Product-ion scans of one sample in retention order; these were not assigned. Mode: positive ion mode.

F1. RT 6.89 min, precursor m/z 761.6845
86.098 4
125.000 9
184.073 100
184.850 2
184.963 6
185.076 40
496.337 3
497.340 4
578.517 3
759.143 20

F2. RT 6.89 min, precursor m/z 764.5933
184.073 11
185.076 5
186.078 6
187.080 1
579.533 15
623.503 1
760.584 1
762.177 1
762.591 1
764.593 100

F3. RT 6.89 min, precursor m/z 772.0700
184.073 100
185.076 5
577.518 6
599.502 10
600.506 6
723.494 12
724.492 10
760.581 97
761.584 77
772.073 18

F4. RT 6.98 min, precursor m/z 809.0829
184.073 100
603.530 4
625.513 14
626.513 4
749.505 15
750.510 6
786.594 5
787.599 7
788.599 8
789.608 6

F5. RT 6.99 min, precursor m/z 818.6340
184.073 16
760.581 100
810.597 5

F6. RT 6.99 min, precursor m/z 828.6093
184.073 19
770.599 28
810.589 1
811.596 2
825.941 1
828.607 100

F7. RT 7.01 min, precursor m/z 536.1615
147.065 10
221.083 5
281.051 76
299.060 10
326.965 14
341.018 8
415.034 24
503.106 28
519.138 25
536.163 100

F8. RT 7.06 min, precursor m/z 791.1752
184.073 100
185.076 38
186.078 43
187.080 11
605.547 11
650.523 14
748.502 10
760.588 11
786.615 12
787.590 14

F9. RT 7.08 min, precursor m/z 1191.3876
184.073 8
786.596 100
787.597 28
788.602 6
808.575 27
809.581 24
810.593 51
811.596 5
1191.381 19

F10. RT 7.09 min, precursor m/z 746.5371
184.073 23
185.077 4
603.532 8
604.532 17
605.537 100

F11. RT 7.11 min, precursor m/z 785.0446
124.999 3
184.073 100
185.076 5
760.582 13
761.582 7
782.563 15

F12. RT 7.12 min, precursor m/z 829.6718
125.000 1
184.073 31
185.073 1
465.342 1
506.355 1
770.475 1
770.598 3
771.606 32
811.678 2
829.669 100

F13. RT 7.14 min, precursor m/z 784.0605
125.000 3
184.073 100
185.076 5
600.503 3
724.498 3
758.563 3
759.564 3
760.576 3
761.596 3
762.594 4

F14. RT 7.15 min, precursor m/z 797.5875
184.074 100
185.077 6
625.515 6
749.509 8
779.643 2
786.598 61
787.601 4
795.083 3

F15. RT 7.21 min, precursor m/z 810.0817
184.074 100
604.539 3
625.514 2
626.517 10
750.507 11
751.511 2
786.596 4
787.601 4
808.575 6
810.084 3

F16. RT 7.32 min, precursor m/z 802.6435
184.074 22
385.273 7
418.309 4
661.554 3
742.566 2
744.585 100

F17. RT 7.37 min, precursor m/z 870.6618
184.074 11
812.612 100
870.662 20

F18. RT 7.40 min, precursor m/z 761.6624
184.074 100
185.077 26
186.078 7
743.631 3

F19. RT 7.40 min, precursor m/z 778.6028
184.073 4
361.274 31
387.290 100
389.305 10
392.292 45
418.306 21
510.297 7
579.532 11
637.552 67
720.576 18

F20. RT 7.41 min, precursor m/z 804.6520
184.073 17
663.565 4
746.600 100

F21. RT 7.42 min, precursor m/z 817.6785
184.073 26
758.571 2
759.631 100
817.668 46

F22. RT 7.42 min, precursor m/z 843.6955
184.073 20
785.578 4
785.649 100
843.696 19

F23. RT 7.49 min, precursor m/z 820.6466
184.074 14
762.597 100

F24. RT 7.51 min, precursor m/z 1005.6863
184.073 10
810.590 2
811.663 100
1005.688 21

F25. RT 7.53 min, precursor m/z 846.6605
184.074 11
788.611 100
846.659 20

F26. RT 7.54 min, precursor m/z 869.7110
184.074 17
811.585 4
811.663 100
869.711 18

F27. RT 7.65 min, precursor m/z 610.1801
221.084 8
266.999 8
281.051 8
311.257 6
313.274 18
337.274 17
339.289 6
355.070 47
575.500 37
610.182 100

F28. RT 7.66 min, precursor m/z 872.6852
184.074 11
814.628 100

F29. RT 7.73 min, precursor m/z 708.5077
383.139 1
439.206 4
495.264 15
551.331 18
593.532 2
607.390 31
663.447 67
667.231 2
708.505 100

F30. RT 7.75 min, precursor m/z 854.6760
184.073 17
795.592 4
796.615 100
796.684 3
848.661 7
854.664 81

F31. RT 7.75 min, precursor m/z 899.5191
184.073 20
195.036 19
237.083 100
599.497 7
837.595 18
839.575 8
840.645 9
841.644 64
841.681 11
899.518 53

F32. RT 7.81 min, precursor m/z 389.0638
116.969 25
134.979 4
195.037 100
371.055 20
389.066 7

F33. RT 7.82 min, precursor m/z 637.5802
337.273 11
338.276 13
339.289 13
340.292 16
601.518 2
602.519 100
620.529 13

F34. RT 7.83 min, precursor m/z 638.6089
283.263 13
311.294 12
337.277 7
338.278 10
339.285 12
340.290 10
341.295 7
603.523 93
621.532 16
638.606 100

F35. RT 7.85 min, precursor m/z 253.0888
59.063 43
88.938 2
114.953 2
116.969 64
134.980 5
152.990 3
195.037 100
253.090 9

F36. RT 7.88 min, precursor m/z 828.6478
184.073 17
666.632 5
768.516 4
769.482 4
770.598 38
776.588 2
785.554 2
810.656 5
821.643 11
828.653 100

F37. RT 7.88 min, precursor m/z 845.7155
184.074 18
787.664 100
845.715 16

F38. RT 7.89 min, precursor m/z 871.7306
184.074 16
813.680 100
871.734 13

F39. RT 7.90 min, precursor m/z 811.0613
184.073 37
264.268 37
612.605 19
626.579 11
627.582 50
630.615 55
750.574 14
751.573 81
792.669 100
793.674 12

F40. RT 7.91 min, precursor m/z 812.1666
184.073 100
750.568 19
776.591 21
777.599 18
787.664 67
788.664 53
793.660 20
809.646 86
810.646 78
812.156 26

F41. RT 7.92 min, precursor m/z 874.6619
184.073 13
185.077 1
815.685 4
816.686 25
874.661 100

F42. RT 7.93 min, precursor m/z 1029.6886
652.597 4
776.593 11
835.662 100
1029.683 16

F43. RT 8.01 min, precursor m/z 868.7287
184.074 15
185.077 4
630.615 4
792.667 2
809.601 2
810.597 100
820.642 2
838.640 2
868.726 39

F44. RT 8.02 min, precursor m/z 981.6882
184.073 14
787.662 100
981.690 25

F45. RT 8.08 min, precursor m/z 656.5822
59.063 30
60.063 6
281.010 9
309.045 21
327.059 7
591.366 36
620.590 7
621.413 21
639.450 18
656.581 100

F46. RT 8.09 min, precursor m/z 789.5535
116.967 2
125.002 2
184.074 100
185.076 14
186.078 4
195.036 43
771.655 3
789.560 12

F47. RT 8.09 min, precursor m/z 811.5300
184.074 63
217.018 46
617.510 100
628.595 12
631.620 17
752.583 28
787.660 10
793.664 53
809.645 9
811.533 34

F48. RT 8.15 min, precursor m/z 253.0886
59.064 45
88.937 2
116.969 68
134.979 5
152.989 3
195.037 100
253.092 9

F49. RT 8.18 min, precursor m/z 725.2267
59.063 18
195.034 6
324.908 4
426.817 4
427.011 13
448.989 5
603.028 8
621.038 31
666.480 12
725.224 100

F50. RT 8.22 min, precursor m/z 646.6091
252.265 2
262.252 22
264.269 16
280.264 2
282.281 3
610.587 8
628.599 100
646.607 24

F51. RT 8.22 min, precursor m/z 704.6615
59.063 10
184.073 11
185.077 3
610.598 2
628.593 5
646.635 1
686.490 1
702.436 1
704.662 100

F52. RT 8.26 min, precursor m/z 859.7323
184.073 15
801.678 100
859.726 18

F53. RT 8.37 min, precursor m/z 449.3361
59.064 100
162.943 7
195.031 8
254.095 7
255.098 5
390.969 6
410.327 6
419.344 12
419.810 15
449.342 42

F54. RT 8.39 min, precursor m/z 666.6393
59.063 2
282.275 1
311.294 18
337.263 2
369.348 11
631.567 9
648.630 10
649.543 2
649.566 2
666.636 100

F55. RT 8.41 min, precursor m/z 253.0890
59.064 48
88.938 3
114.953 2
116.969 67
134.979 6
152.989 2
195.036 100
253.088 13

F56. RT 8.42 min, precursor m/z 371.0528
59.064 9
116.968 31
134.979 5
184.855 4
195.036 72
268.947 5
310.992 9
329.009 16
353.040 8
371.051 100

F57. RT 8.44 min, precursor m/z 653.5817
59.063 58
265.280 22
339.287 36
340.293 23
354.303 25
595.520 20
618.542 39
618.556 86
635.601 35
653.574 100

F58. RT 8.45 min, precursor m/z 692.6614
59.063 13
59.959 1
280.263 1
577.512 3
616.585 2
616.606 3
675.570 2
692.663 100

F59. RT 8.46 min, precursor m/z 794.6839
59.063 1
184.075 6
264.270 10
282.285 2
614.617 3
614.641 1
616.632 3
632.639 1
735.514 3
794.676 100

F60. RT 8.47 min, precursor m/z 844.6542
184.073 15
430.380 2
664.643 2
682.663 7
786.589 100
826.664 4
826.723 2
837.680 8
838.683 8
844.655 60

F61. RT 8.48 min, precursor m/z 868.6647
184.073 11
654.631 2
680.612 1
810.590 21
823.664 2
837.668 7
838.668 4
838.700 1
840.712 1
868.668 100

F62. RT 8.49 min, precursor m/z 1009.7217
184.074 12
815.693 100
1009.719 22

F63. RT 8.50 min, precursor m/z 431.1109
116.969 16
134.980 2
152.990 3
195.037 60
237.082 100
431.111 18

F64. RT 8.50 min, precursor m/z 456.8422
162.949 11
314.987 12
396.991 46
397.018 10
418.319 7
426.319 17
426.823 16
427.327 100
436.328 11
456.843 19

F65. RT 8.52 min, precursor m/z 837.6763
654.613 11
778.605 22
834.984 1
837.675 100

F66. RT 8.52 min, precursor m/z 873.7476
184.073 15
815.694 100
873.747 15

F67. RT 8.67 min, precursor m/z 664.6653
59.064 12
278.282 6
279.286 8
280.293 6
496.264 6
606.619 6
629.564 5
646.633 41
647.543 13
664.666 100

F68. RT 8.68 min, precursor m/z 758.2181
184.073 25
221.087 2
281.051 13
341.018 8
355.070 4
415.032 4
429.089 8
503.107 11
741.188 3
758.214 100

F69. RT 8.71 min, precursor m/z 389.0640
116.969 27
134.979 4
195.036 100
371.049 20
389.063 6

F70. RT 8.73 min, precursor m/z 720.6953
59.064 10
184.074 4
296.294 1
335.225 2
369.351 1
579.528 31
644.640 5
662.642 2
718.368 2
720.692 100

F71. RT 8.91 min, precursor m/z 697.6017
59.063 21
311.223 5
312.229 4
369.350 26
370.354 41
580.535 7
582.542 24
652.645 4
680.563 11
697.601 100

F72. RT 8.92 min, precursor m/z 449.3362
59.063 98
116.971 6
195.038 20
196.045 6
197.039 5
254.100 5
255.003 4
255.089 7
345.004 4
449.333 100

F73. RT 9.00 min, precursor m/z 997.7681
289.291 2
371.041 2
427.355 3
429.370 74
430.375 14
445.366 50
503.416 7
504.431 2
937.576 4
997.771 100

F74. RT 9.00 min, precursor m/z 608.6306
268.299 22
286.309 4
324.322 1
340.357 11
414.277 8
590.618 38
591.556 1
591.604 1
608.629 100

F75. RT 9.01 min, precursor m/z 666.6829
59.063 21
311.295 6
313.294 2
369.352 24
607.550 2
608.613 4
648.629 3
648.661 10
649.537 6
666.681 100

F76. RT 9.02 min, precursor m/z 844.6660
116.968 7
184.074 54
185.078 7
195.036 100
632.621 5
650.637 2
786.593 32
826.689 3
826.706 3
837.675 2

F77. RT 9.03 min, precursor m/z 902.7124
59.064 8
184.073 28
195.036 33
253.090 100
603.533 16
697.643 8
708.691 20
719.612 12
719.652 10
843.615 98

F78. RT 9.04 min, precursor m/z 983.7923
289.287 3
307.299 6
429.369 20
445.366 96
503.421 9
789.618 4
837.668 3
898.654 4
901.678 4
983.791 100

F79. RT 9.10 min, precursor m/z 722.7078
59.063 12
278.285 1
369.352 1
581.541 1
607.565 4
646.645 3
664.672 1
704.692 1
705.492 3
722.708 100

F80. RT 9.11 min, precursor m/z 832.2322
184.073 5
221.086 3
281.051 6
341.019 2
355.067 20
415.034 3
429.087 5
503.098 3
649.525 2
832.232 100

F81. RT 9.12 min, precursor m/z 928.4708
59.064 2
835.498 1
843.395 2
843.423 2
869.633 6
870.420 3
870.691 4
893.623 1
901.470 10
928.474 100

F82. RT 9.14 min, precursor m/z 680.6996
59.063 13
367.336 8
369.349 46
439.203 5
495.263 21
551.325 31
607.387 33
645.557 15
663.449 100
680.695 93

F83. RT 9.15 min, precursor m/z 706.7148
59.063 10
184.073 6
369.346 16
385.343 12
647.547 5
648.461 4
671.573 12
671.600 5
686.642 5
706.710 100

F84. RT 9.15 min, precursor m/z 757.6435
59.064 3
184.072 13
552.519 3
672.625 3
675.619 2
675.651 6
699.488 5
722.580 3
722.603 9
757.641 100

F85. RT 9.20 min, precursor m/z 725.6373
59.063 17
195.034 1
542.491 4
628.481 1
665.463 1
666.481 5
708.531 1
725.636 100

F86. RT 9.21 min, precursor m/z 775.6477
59.063 6
111.093 7
184.072 19
445.196 23
445.212 6
463.205 8
600.508 7
715.454 100
716.460 6
733.473 12

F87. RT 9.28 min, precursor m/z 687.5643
281.290 2
300.293 1
319.224 6
360.352 16
638.581 3
640.622 33
641.660 1
651.594 1
652.613 3
687.562 100

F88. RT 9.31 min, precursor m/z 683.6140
215.175 3
259.244 4
367.335 17
368.333 19
369.351 71
370.354 100
647.571 6
648.575 33
680.618 36
681.445 5

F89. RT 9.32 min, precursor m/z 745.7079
88.078 25
184.076 10
604.530 3
680.601 2
680.623 2
685.634 4
745.700 100

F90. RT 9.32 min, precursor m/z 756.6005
184.072 1
337.240 19
355.248 4
397.293 2
696.581 33
697.593 1
714.570 1
714.611 1
756.599 100

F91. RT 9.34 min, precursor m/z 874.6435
217.018 50
680.617 100
874.645 89

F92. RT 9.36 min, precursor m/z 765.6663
59.064 8
107.969 2
171.149 2
580.537 6
680.618 100
683.629 5
703.604 13
765.665 68

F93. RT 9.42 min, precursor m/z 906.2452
184.075 3
221.087 3
281.052 4
295.106 3
341.018 4
355.069 15
429.092 16
503.115 3
651.133 2
906.258 100

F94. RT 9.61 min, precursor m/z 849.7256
59.062 4
495.383 3
550.483 2
552.495 2
569.503 2
576.509 4
578.503 3
804.756 8
832.613 4
849.727 100

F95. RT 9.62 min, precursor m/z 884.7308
184.073 1
549.481 3
573.482 34
575.499 44
597.491 2
601.521 3
611.464 2
625.511 11
867.700 12
884.726 100

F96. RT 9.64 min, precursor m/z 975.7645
59.064 3
217.022 1
780.555 1
781.527 1
781.559 7
781.614 6
781.648 3
893.657 3
915.655 2
975.763 100

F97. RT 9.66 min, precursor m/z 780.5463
184.075 2
475.338 1
493.333 2
575.505 4
597.481 10
721.470 14
745.620 11
763.624 2
763.690 2
780.547 100

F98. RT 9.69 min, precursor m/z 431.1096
116.969 16
134.979 3
195.036 71
237.083 100
310.887 2
431.111 9

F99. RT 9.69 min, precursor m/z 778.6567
221.047 17
473.327 25
481.423 9
491.339 13
505.425 12
507.435 12
575.501 11
725.609 14
743.615 100
761.622 16

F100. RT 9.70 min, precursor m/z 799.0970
217.017 60
393.034 3
411.045 100
587.067 4
605.072 29
799.098 19

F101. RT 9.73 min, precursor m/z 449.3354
59.064 100
116.966 15
195.040 51
196.041 8
278.986 15
387.090 11
388.979 7
432.327 7

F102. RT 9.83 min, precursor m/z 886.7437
573.484 2
575.500 86
577.515 26
599.499 4
601.517 2
613.476 3
869.716 20
886.742 100

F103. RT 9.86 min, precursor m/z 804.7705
505.425 64
507.437 33
522.521 39
531.437 23
533.453 52
547.468 48
561.481 23
575.500 72
603.529 100
786.758 21

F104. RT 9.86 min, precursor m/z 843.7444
544.439 30
545.453 51
546.455 92
547.469 38
548.470 74
572.469 51
598.487 47
600.501 56
602.516 68
826.690 100

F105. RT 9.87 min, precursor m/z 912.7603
575.502 2
577.513 3
599.496 4
601.515 87
603.530 19
613.476 4
895.729 22
912.758 100

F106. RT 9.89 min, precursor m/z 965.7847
429.372 71
445.365 17
599.502 3
771.578 2
771.648 9
880.702 3
899.689 4
899.713 3
948.768 3
965.789 100

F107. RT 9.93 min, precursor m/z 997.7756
195.036 5
196.040 2
429.371 100
445.363 10
487.428 3
950.715 3
997.762 41

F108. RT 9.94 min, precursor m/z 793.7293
495.437 52
496.444 80
519.439 62
520.442 100
521.455 48
522.457 83
548.472 91
550.488 51
576.500 73
578.516 76

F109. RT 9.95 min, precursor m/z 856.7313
337.271 2
559.466 22
561.484 13
573.482 3
585.483 2
597.484 12
599.501 19
601.518 2
839.704 11
856.733 100

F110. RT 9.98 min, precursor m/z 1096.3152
59.065 3
195.034 15
849.664 4
901.669 9
901.710 1
902.693 4
949.715 4
992.559 5
1030.845 5
1096.302 100

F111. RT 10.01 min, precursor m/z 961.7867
59.063 6
876.704 11
961.789 100

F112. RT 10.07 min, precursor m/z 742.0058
496.447 1
524.466 1
576.843 1
577.851 32
659.930 13
706.671 2
742.004 100

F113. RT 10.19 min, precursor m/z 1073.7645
116.968 5
195.037 100
878.717 3
879.716 12
1073.761 95

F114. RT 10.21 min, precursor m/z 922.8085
287.237 8
313.255 9
337.274 9
575.501 46
599.501 15
601.516 100
623.500 39
625.516 67
649.516 41
905.754 63

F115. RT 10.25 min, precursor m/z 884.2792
579.820 33
580.828 29
581.830 13
587.500 7
599.505 8
611.874 16
612.885 15
866.819 7
867.729 8
884.275 100

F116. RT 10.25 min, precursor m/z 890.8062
59.064 15
575.505 60
577.515 97
579.532 52
591.492 5
603.531 100
617.515 8
872.834 11
873.750 30
873.856 6

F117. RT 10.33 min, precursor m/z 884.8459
563.501 68
585.484 26
586.587 15
587.499 60
589.517 18
599.502 49
604.599 32
611.497 21
866.827 100
867.737 47

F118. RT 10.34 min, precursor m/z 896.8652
313.273 8
549.482 8
551.500 100
575.499 48
577.516 21
597.483 11
599.498 26
601.514 7
623.499 66
879.736 31

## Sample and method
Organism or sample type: Homo sapiens
Sample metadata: method: positive mode QTOF; material: fasted plasma; clinical group: healthy control
Project: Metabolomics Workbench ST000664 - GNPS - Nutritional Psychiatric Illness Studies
